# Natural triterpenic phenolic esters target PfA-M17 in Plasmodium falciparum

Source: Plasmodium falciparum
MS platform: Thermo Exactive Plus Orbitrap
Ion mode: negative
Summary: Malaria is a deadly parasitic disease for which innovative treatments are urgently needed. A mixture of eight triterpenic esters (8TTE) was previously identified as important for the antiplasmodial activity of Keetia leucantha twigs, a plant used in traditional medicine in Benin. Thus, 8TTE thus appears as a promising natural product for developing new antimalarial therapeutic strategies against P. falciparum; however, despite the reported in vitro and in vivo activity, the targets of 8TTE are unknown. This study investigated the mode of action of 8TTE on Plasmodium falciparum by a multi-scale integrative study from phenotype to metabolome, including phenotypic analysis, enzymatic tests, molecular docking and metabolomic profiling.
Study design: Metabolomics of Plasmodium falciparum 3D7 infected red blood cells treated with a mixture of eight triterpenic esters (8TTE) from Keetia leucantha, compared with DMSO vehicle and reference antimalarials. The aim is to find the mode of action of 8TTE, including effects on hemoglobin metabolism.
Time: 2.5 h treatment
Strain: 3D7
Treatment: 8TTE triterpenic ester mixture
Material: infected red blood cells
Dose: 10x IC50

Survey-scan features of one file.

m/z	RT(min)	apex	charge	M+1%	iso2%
669.551	20.02	4.7e5	-	-	-
441.368	20.03	7.2e5	-	-	-
326.247	20.03	5.3e5	-	-	-
550.457	20.03	5.1e5	-	-	-
437.264	20.03	4.9e5	-	-	-
252.159	20.04	2.0e6	1	16	-
455.311	20.04	1.3e6	-	-	-
347.232	20.04	1.3e6	1	27	-
496.410	20.04	7.0e5	-	-	-
355.267	20.04	6.4e5	-	-	-
492.379	20.04	6.0e5	-	-	-
424.269	20.04	4.9e5	-	-	-
584.462	20.04	3.9e5	-	-	-
301.204	20.05	2.6e6	1	16	33
378.263	20.05	1.4e6	1	26	-
403.235	20.05	1.4e6	1	18	29
407.253	20.05	9.8e5	-	-	-
407.326	20.05	6.2e5	-	-	-
313.164	20.05	4.8e5	-	-	-
640.524	20.05	3.8e5	-	-	-
335.269	20.06	2.9e6	1	23	-
449.300	20.06	1.8e6	1	25	-
304.167	20.06	1.7e6	-	-	-
315.227	20.06	1.5e6	-	-	-
423.285	20.06	1.4e6	1	28	-
345.238	20.06	1.3e6	-	-	-
333.230	20.06	1.2e6	-	-	-
393.347	20.06	8.7e5	-	-	-
375.248	20.06	7.7e5	-	-	-
495.342	20.06	6.9e5	-	-	-
526.456	20.06	6.3e5	-	-	-
671.567	20.06	6.1e5	-	-	-
351.204	20.06	5.5e5	-	-	-
429.323	20.06	5.4e5	-	-	-
306.164	20.06	5.1e5	-	-	-
269.211	20.06	4.1e5	-	-	-
278.211	20.06	4.0e5	-	-	-
288.217	20.06	1.9e6	1	18	-
344.198	20.06	1.2e6	-	-	-
526.384	20.06	1.1e6	1	33	-
389.264	20.06	9.6e5	-	-	-
493.326	20.06	8.4e5	-	-	-
431.289	20.06	6.7e5	-	-	-
384.274	20.06	6.6e5	-	-	-
562.420	20.06	5.3e5	-	-	-
470.394	20.06	5.2e5	-	-	-
413.373	20.06	5.0e5	-	-	-
579.446	20.06	4.3e5	-	-	-
441.404	20.06	4.3e5	-	-	-
432.285	20.06	4.0e5	-	-	-
495.306	20.06	3.9e5	-	-	-
346.195	20.07	4.1e5	-	-	-
264.196	20.08	4.0e6	1	18	-
320.198	20.08	2.1e6	1	17	32
465.367	20.08	2.0e6	-	-	-
417.274	20.08	5.2e5	-	-	-
564.435	20.08	5.0e5	-	-	-
262.180	20.09	2.9e6	1	16	-
372.285	20.09	1.9e6	1	18	-
326.196	20.09	8.8e5	-	-	-
298.237	20.09	7.1e5	-	-	-
457.326	20.09	5.8e5	-	-	-
276.195	20.09	5.2e5	-	-	-
327.264	20.09	5.1e5	-	-	-
433.269	20.09	4.9e5	-	-	-
334.214	20.09	4.1e5	-	-	-
331.214	20.09	4.1e5	-	-	-
358.258	20.10	3.8e6	1	17	-
479.383	20.10	2.4e6	1	29	-
351.300	20.10	5.0e5	-	-	-
439.271	20.10	4.9e5	-	-	-
321.253	20.10	4.6e5	-	-	-
402.248	20.10	4.2e5	-	-	-
365.279	20.11	3.7e6	1	25	-
401.256	20.11	2.4e6	1	20	30
453.332	20.11	1.8e6	1	29	-
258.196	20.11	9.8e5	-	-	-
450.345	20.11	9.6e5	-	-	-
430.279	20.11	6.3e5	-	-	-
464.319	20.11	5.4e5	-	-	-
483.305	20.11	3.8e5	-	-	-
361.269	20.12	2.8e6	1	19	-
474.389	20.12	1.2e6	1	27	-
358.269	20.12	1.1e6	-	-	-
592.430	20.12	6.8e5	1	36	-
337.225	20.12	4.2e5	-	-	-
287.233	20.12	4.1e5	-	-	-
415.352	20.12	4.0e5	-	-	-
461.300	20.13	1.2e6	1	31	-
301.248	20.13	7.7e5	-	-	-
445.351	20.13	4.3e5	-	-	-
511.373	20.14	7.7e5	-	-	-
261.196	20.15	7.4e5	-	-	-
430.326	20.15	7.2e5	-	-	-
297.206	20.15	5.8e5	-	-	-
349.284	20.15	5.2e5	-	-	-
656.556	20.15	4.0e5	-	-	-
316.248	20.15	3.9e5	-	-	-
296.222	20.16	2.0e6	1	18	-
313.212	20.16	1.8e6	1	21	-
294.206	20.16	1.5e6	-	-	-
373.233	20.16	1.3e6	-	-	-
346.237	20.16	1.3e6	-	-	-
465.295	20.16	1.2e6	1	29	-
361.248	20.16	1.1e6	-	-	-
265.191	20.16	7.3e5	-	-	-
268.227	20.16	5.2e5	-	-	-
567.435	20.16	4.6e5	-	-	-
323.269	20.16	4.5e5	-	-	-
415.316	20.17	2.8e6	1	24	-
453.295	20.17	1.7e6	1	27	-
338.269	20.17	1.6e6	1	22	-
654.540	20.17	1.2e6	1	36	-
484.373	20.17	1.2e6	1	26	-
434.289	20.17	1.1e6	-	-	-
391.272	20.17	9.8e5	-	-	-
433.343	20.17	9.4e5	-	-	-
350.280	20.17	8.2e5	-	-	-
429.368	20.17	7.7e5	-	-	-
469.435	20.17	7.6e5	-	-	-
455.420	20.17	7.4e5	-	-	-
251.175	20.17	7.3e5	-	-	-
447.285	20.17	5.1e5	-	-	-
307.201	20.17	5.0e5	-	-	-
329.279	20.17	4.6e5	-	-	-
349.188	20.17	4.5e5	-	-	-
371.290	20.18	3.9e6	1	22	-
509.357	20.18	1.9e6	1	28	-
378.263	20.18	1.4e6	1	25	-
328.248	20.18	1.4e6	1	19	-
322.238	20.18	1.2e6	-	-	-
391.259	20.18	8.3e5	-	-	-
448.305	20.18	8.0e5	-	-	-
311.269	20.18	7.6e5	-	-	-
460.329	20.18	5.7e5	-	-	-
400.232	20.18	5.5e5	-	-	-
424.305	20.18	5.1e5	-	-	-
345.274	20.18	4.2e5	-	-	-
609.518	20.18	4.2e5	-	-	-
497.394	20.18	4.0e5	-	-	-
346.275	20.18	4.0e5	-	-	-
554.524	20.19	1.6e6	1	36	-
386.290	20.19	9.5e5	-	-	-
482.358	20.19	6.4e5	-	-	-
255.207	20.19	5.7e5	-	-	-
424.353	20.19	5.5e5	-	-	-
464.300	20.19	5.1e5	-	-	-
306.183	20.19	3.9e5	-	-	-
411.357	20.20	3.5e6	1	27	-
405.274	20.20	1.6e6	1	27	19
439.352	20.20	8.9e5	1	30	-
447.334	20.20	7.7e5	-	-	-
436.288	20.20	5.9e5	-	-	-
596.425	20.20	4.7e5	-	-	-
427.352	20.20	4.2e5	-	-	-
503.393	20.20	4.1e5	-	-	-
636.493	20.20	3.9e5	-	-	-
380.242	20.21	1.4e6	1	22	-
398.289	20.21	9.5e5	-	-	-
339.300	20.21	6.7e5	-	-	-
407.248	20.21	4.6e5	-	-	-
429.295	20.21	3.3e6	1	25	-
465.367	20.21	3.3e6	1	31	-
553.420	20.21	2.9e6	1	34	-
405.251	20.21	1.7e6	-	-	-
326.243	20.21	1.3e6	-	-	-
390.264	20.21	1.2e6	1	24	-
277.227	20.21	9.0e5	-	-	-
330.263	20.21	6.8e5	-	-	-
368.290	20.21	4.4e5	-	-	-
332.223	20.22	2.7e6	-	-	-
435.284	20.22	2.4e6	-	-	-
640.487	20.22	1.5e6	1	38	-
622.477	20.22	1.3e6	1	35	-
376.230	20.22	1.3e6	-	-	-
331.226	20.22	5.3e5	-	-	-
491.287	20.22	4.7e5	-	-	-
682.570	20.22	4.1e5	-	-	-
555.435	20.22	4.0e5	-	-	-
334.285	20.23	3.0e6	1	20	-
408.274	20.23	3.0e6	1	24	-
412.269	20.23	1.9e6	1	29	-
473.276	20.23	1.5e6	1	26	30
252.159	20.23	1.2e6	-	-	-
605.498	20.23	1.2e6	1	42	-
310.237	20.23	1.1e6	-	-	-
493.362	20.23	7.3e5	-	-	-
708.513	20.23	6.8e5	1	43	-
515.331	20.23	6.2e5	-	-	-
447.321	20.23	6.0e5	-	-	-
371.263	20.23	5.9e5	-	-	-
375.234	20.23	5.7e5	-	-	-
320.306	20.23	5.5e5	-	-	-
541.420	20.23	4.5e5	-	-	-
533.430	20.24	3.9e6	1	36	-
401.300	20.24	3.1e6	1	22	-
302.188	20.24	2.5e6	1	22	34
375.263	20.24	2.3e6	1	24	20
570.446	20.24	2.2e6	1	30	-
422.289	20.24	2.1e6	1	26	-
